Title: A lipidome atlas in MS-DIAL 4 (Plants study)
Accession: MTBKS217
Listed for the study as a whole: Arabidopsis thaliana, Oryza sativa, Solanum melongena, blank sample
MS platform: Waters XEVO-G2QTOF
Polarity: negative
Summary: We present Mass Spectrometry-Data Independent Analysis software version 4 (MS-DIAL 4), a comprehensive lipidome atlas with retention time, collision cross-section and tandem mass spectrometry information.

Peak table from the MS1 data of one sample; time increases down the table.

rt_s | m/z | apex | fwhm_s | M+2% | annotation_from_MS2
365 | 937.544 | 7.5e2 | 12 | - |
366 | 857.654 | 7.8e3 | 4 | - |
366 | 437.439 | 1.9e3 | 5 | - |
368 | 765.619 | 8.2e2 | 6 | - |
369 | 869.561 | 4.3e3 | 5 | 28 |
370 | 1081.760 | 3.5e3 | 5 | 36 |
370 | 780.620 | 9.6e2 | 4 | - |
370 | 742.659 | 8.2e2 | 5 | - |
371 | 712.650 | 1.3e4 | 5 | 13 | C43H86NO6-
371 | 702.623 | 3.0e3 | 6 | 43 |
371 | 729.639 | 2.4e3 | 6 | 22 |
371 | 764.613 | 1.1e3 | 10 | - |
371 | 828.627 | 9.2e2 | 5 | - |
374 | 1003.749 | 1.1e4 | 5 | 24 |
374 | 1101.714 | 7.8e2 | 6 | - |
374 | 859.671 | 1.6e4 | 6 | 20 |
375 | 850.644 | 1.2e3 | 6 | - |
375 | 876.663 | 9.7e2 | 6 | - |
376 | 1029.764 | 6.4e3 | 6 | 24 |
378 | 840.654 | 1.5e3 | 4 | 28 |
378 | 991.750 | 7.5e2 | 2 | - |
379 | 885.684 | 1.7e3 | 6 | 25 |
379 | 695.468 | 9.8e2 | 27 | - |
379 | 840.645 | 9.8e2 | 2 | - |
380 | 1101.761 | 7.2e2 | 4 | - |
382 | 497.457 | 1.5e3 | 5 | - |
382 | 1441.927 | 8.1e2 | 7 | 29 |
383 | 451.452 | 3.2e4 | 5 | 6 |
383 | 903.910 | 1.6e3 | 3 | - |
383 | 1047.725 | 1.2e3 | 4 | 71 |
383 | 862.693 | 9.8e2 | 4 | - |
383 | 1057.757 | 4.0e3 | 5 | 29 |
383 | 487.427 | 8.9e2 | 5 | - |
385 | 726.657 | 1.1e3 | 5 | - |
385 | 726.664 | 1.2e3 | 4 | - |
385 | 757.675 | 9.4e2 | 4 | - |
385 | 743.652 | 7.6e2 | 3 | - |
386 | 756.669 | 1.1e3 | 5 | - |
386 | 746.646 | 1.1e3 | 3 | - |
386 | 1083.777 | 1.1e3 | 5 | - |
388 | 180.838 | 8.2e2 | 5 | - |
388 | 1105.695 | 7.6e2 | 3 | 40 |
389 | 1005.762 | 2.4e4 | 5 | 24 |
389 | 1068.755 | 1.8e3 | 7 | 24 |
389 | 1103.728 | 1.7e3 | 5 | - |
389 | 1073.751 | 1.5e3 | 6 | - |
389 | 1041.743 | 1.3e3 | 5 | 47 |
389 | 1165.746 | 8.6e2 | 5 | 42 |
390 | 1105.709 | 9.7e2 | 4 | - |
393 | 1031.777 | 5.3e3 | 7 | 31 |
393 | 854.668 | 8.8e2 | 7 | - |
393 | 693.454 | 8.4e2 | 14 | - |
393 | 672.597 | 1.7e3 | 6 | - |
394 | 873.681 | 1.2e3 | 6 | - |
394 | 695.463 | 1.1e3 | 4 | - |
394 | 669.452 | 8.4e2 | 9 | - |
394 | 885.680 | 1.3e3 | 6 | - |
395 | 178.842 | 2.5e3 | 14 | - |
395 | 1444.928 | 1.2e3 | 2 | - |
396 | 176.843 | 1.6e3 | 31 | - |
396 | 180.839 | 1.2e3 | 12 | - |
396 | 693.445 | 8.9e2 | 2 | - |
396 | 1443.932 | 1.4e3 | 12 | - |
398 | 693.443 | 1.1e3 | 2 | - |
399 | 465.467 | 1.6e3 | 3 | - |
399 | 587.504 | 9.7e2 | 2 | - |
400 | 757.662 | 8.9e2 | 4 | - |
400 | 740.678 | 2.2e3 | 5 | 16 |
400 | 854.654 | 1.3e3 | 5 | - |
401 | 730.645 | 1.3e3 | 5 | 46 |
401 | 101.933 | 7.3e2 | 2 | - |
401 | 1059.788 | 2.4e3 | 6 | - |
401 | 758.665 | 7.6e2 | 3 | - |
401 | 1019.774 | 1.2e3 | 4 | - |
402 | 887.698 | 2.7e3 | 4 | - |
403 | 888.702 | 1.8e3 | 4 | - |
404 | 669.450 | 8.5e2 | 16 | - |
406 | 1007.777 | 4.8e3 | 4 | 26 |
408 | 937.529 | 1.6e3 | 2 | 17 |
408 | 848.603 | 8.7e2 | 4 | - |
409 | 159.978 | 7.7e2 | 2 | - |
409 | 1085.783 | 7.5e2 | 2 | - |
410 | 671.467 | 1.2e3 | 21 | - |
411 | 1446.949 | 1.8e3 | 6 | - |
411 | 1445.949 | 1.6e3 | 10 | - |
413 | 1025.739 | 8.0e2 | 4 | 86 |
413 | 1033.793 | 3.6e3 | 5 | - |
413 | 1035.777 | 3.5e3 | 5 | 21 |
415 | 525.493 | 1.1e3 | 6 | - |
415 | 959.973 | 8.4e2 | 3 | - |
415 | 197.809 | 8.1e2 | 8 | - |
416 | 479.485 | 1.6e4 | 5 | 8 |
416 | 525.486 | 1.2e3 | 6 | - |
417 | 1061.790 | 1.9e3 | 5 | - |
418 | 862.619 | 2.6e3 | 5 | 24 |
420 | 176.843 | 1.5e3 | 24 | - |
421 | 695.466 | 1.2e3 | 27 | - |
421 | 657.558 | 8.7e2 | 1 | - |
422 | 1448.951 | 1.0e3 | 2 | - |
424 | 669.452 | 7.4e2 | 13 | - |
424 | 1447.965 | 1.3e3 | 9 | - |
425 | 671.473 | 9.4e2 | 3 | - |
427 | 159.977 | 7.5e2 | 4 | - |
427 | 794.620 | 1.9e3 | 6 | - |
427 | 124.052 | 7.7e2 | 5 | - |
428 | 783.585 | 8.2e2 | 4 | - |
428 | 775.516 | 7.5e2 | 3 | - |
428 | 615.538 | 3.6e3 | 3 | - |
428 | 793.617 | 2.7e3 | 5 | - |
429 | 1037.791 | 5.0e3 | 4 | - |
429 | 693.453 | 7.5e2 | 20 | - |
429 | 1027.759 | 1.6e3 | 5 | - |
429 | 1029.761 | 8.5e2 | 4 | - |
429 | 1054.786 | 9.8e2 | 5 | 27 |
429 | 1448.970 | 7.2e2 | 9 | - |
430 | 1039.802 | 1.3e3 | 4 | - |
430 | 1028.754 | 1.2e3 | 2 | - |
431 | 493.498 | 9.9e2 | 4 | - |
431 | 493.504 | 9.2e2 | 3 | - |
433 | 795.627 | 1.1e3 | 7 | - |
433 | 1063.805 | 2.1e3 | 4 | 32 |
433 | 695.462 | 9.1e2 | 6 | - |
433 | 1053.782 | 7.3e2 | 4 | - |
436 | 937.532 | 1.1e3 | 1 | - |
436 | 671.468 | 1.0e3 | 2 | - |
436 | 669.447 | 7.6e2 | 4 | - |
437 | 195.810 | 7.9e2 | 2 | - |
438 | 695.467 | 1.0e3 | 22 | - |
438 | 693.447 | 8.4e2 | 4 | - |
439 | 176.844 | 1.7e3 | 11 | - |
440 | 158.975 | 3.7e3 | 32 | - |
443 | 180.840 | 1.3e3 | 13 | - |
443 | 693.457 | 9.1e2 | 9 | - |
445 | 1039.807 | 1.9e3 | 5 | - |
446 | 507.515 | 7.0e3 | 5 | 11 |
446 | 1040.810 | 1.7e3 | 3 | - |
446 | 553.521 | 8.9e2 | 4 | - |
447 | 1029.770 | 7.2e2 | 5 | - |
451 | 1065.821 | 1.3e3 | 4 | - |
452 | 669.451 | 8.4e2 | 11 | - |
454 | 693.452 | 7.3e2 | 7 | - |
455 | 643.568 | 1.2e3 | 4 | - |
456 | 180.839 | 1.4e3 | 9 | - |
458 | 943.764 | 9.2e2 | 4 | - |
460 | 937.532 | 9.8e2 | 2 | - |
461 | 178.842 | 2.3e3 | 62 | - |
461 | 671.464 | 1.2e3 | 11 | - |
462 | 695.466 | 1.1e3 | 6 | - |
462 | 671.466 | 1.0e3 | 19 | - |
463 | 693.452 | 7.9e2 | 7 | - |
465 | 695.462 | 1.1e3 | 3 | - |
467 | 695.468 | 7.9e2 | 5 | - |
467 | 669.459 | 7.5e2 | 4 | - |
471 | 957.783 | 7.9e2 | 5 | - |
475 | 958.784 | 1.1e3 | 4 | - |
475 | 669.452 | 8.4e2 | 4 | - |
476 | 180.841 | 1.2e3 | 36 | - |
476 | 748.617 | 5.4e3 | 5 | - |
476 | 957.774 | 1.2e3 | 6 | - |
477 | 750.625 | 1.0e3 | 5 | - |
478 | 969.778 | 8.0e2 | 4 | - |
479 | 937.527 | 1.1e3 | 2 | 67 |
481 | 695.463 | 1.1e3 | 4 | - |
481 | 1117.884 | 7.2e2 | 5 | - |
484 | 971.793 | 2.1e3 | 5 | - |
484 | 693.448 | 8.8e2 | 8 | - |
486 | 671.460 | 8.4e2 | 3 | - |
499 | 693.450 | 8.5e2 | 5 | - |
503 | 780.747 | 8.4e2 | 5 | - |
503 | 159.978 | 7.2e2 | 1 | - |
505 | 109.040 | 2.0e3 | 142 | - |
506 | 695.467 | 1.0e3 | 17 | - |
509 | 693.453 | 9.6e2 | 2 | - |
510 | 695.473 | 8.1e2 | 3 | - |
513 | 695.474 | 7.9e2 | 2 | - |
514 | 671.467 | 1.1e3 | 24 | - |
514 | 695.463 | 9.7e2 | 4 | - |
519 | 671.464 | 7.9e2 | 6 | - |
520 | 695.469 | 7.4e2 | 8 | - |
528 | 696.467 | 7.2e2 | 2 | - |
536 | 695.469 | 8.0e2 | 9 | - |
542 | 695.462 | 7.5e2 | 3 | - |
545 | 695.470 | 9.0e2 | 2 | - |
549 | 695.463 | 8.9e2 | 7 | - |
552 | 671.461 | 8.2e2 | 2 | - |
555 | 695.467 | 1.1e3 | 10 | - |
556 | 671.460 | 7.7e2 | 2 | - |
571 | 180.840 | 1.2e3 | 67 | - |
580 | 124.051 | 7.2e2 | 2 | - |
582 | 695.467 | 9.0e2 | 17 | - |
588 | 695.464 | 7.4e2 | 3 | - |
590 | 671.468 | 7.6e2 | 2 | - |
591 | 180.839 | 1.1e3 | 4 | - |
599 | 180.840 | 1.1e3 | 9 | - |
601 | 671.463 | 7.6e2 | 10 | - |
610 | 695.464 | 7.2e2 | 11 | - |
636 | 106.040 | 7.3e2 | 2 | - |
636 | 695.470 | 9.5e2 | 3 | - |
645 | 695.461 | 8.7e2 | 4 | - |
660 | 695.460 | 7.2e2 | 3 | - |
664 | 695.471 | 7.9e2 | 3 | - |
700 | 180.840 | 1.3e3 | 49 | - |
716 | 671.466 | 7.9e2 | 1 | - |
727 | 180.839 | 1.1e3 | 6 | - |
738 | 180.840 | 1.2e3 | 16 | - |
744 | 180.838 | 9.2e2 | 2 | - |
745 | 180.840 | 1.1e3 | 6 | - |
747 | 146.964 | 7.3e2 | 3 | - |
752 | 180.838 | 9.6e2 | 4 | - |
755 | 180.842 | 1.1e3 | 5 | - |
767 | 695.468 | 8.5e2 | 4 | - |
768 | 671.466 | 9.5e2 | 17 | - |
769 | 146.965 | 8.0e2 | 1 | - |
771 | 123.057 | 7.3e2 | 2 | - |
773 | 695.461 | 1.0e3 | 2 | - |
776 | 695.464 | 8.6e2 | 4 | - |
777 | 158.976 | 1.3e3 | 2 | - |
778 | 695.473 | 7.2e2 | 3 | - |
779 | 180.840 | 1.6e3 | 47 | - |
781 | 174.956 | 1.4e3 | 12 | - |
788 | 176.843 | 2.0e3 | 57 | - |
800 | 206.972 | 8.3e2 | 7 | - |
808 | 206.972 | 8.4e2 | 6 | - |
813 | 206.974 | 8.0e2 | 3 | - |
814 | 219.845 | 8.4e2 | 8 | - |
815 | 210.950 | 8.2e2 | 6 | - |
815 | 178.977 | 8.0e2 | 9 | - |
815 | 176.845 | 1.6e3 | 2 | - |
825 | 180.840 | 1.5e3 | 19 | - |
825 | 256.955 | 7.2e2 | 26 | - |
826 | 178.978 | 8.0e2 | 4 | - |
828 | 210.948 | 7.3e2 | 3 | - |
834 | 219.846 | 8.7e2 | 7 | - |
835 | 206.974 | 7.5e2 | 9 | - |
844 | 256.960 | 7.3e2 | 2 | - |
844 | 219.845 | 9.8e2 | 15 | - |
845 | 178.978 | 7.4e2 | 2 | - |
845 | 180.840 | 1.2e3 | 27 | - |
852 | 206.975 | 7.3e2 | 3 | - |
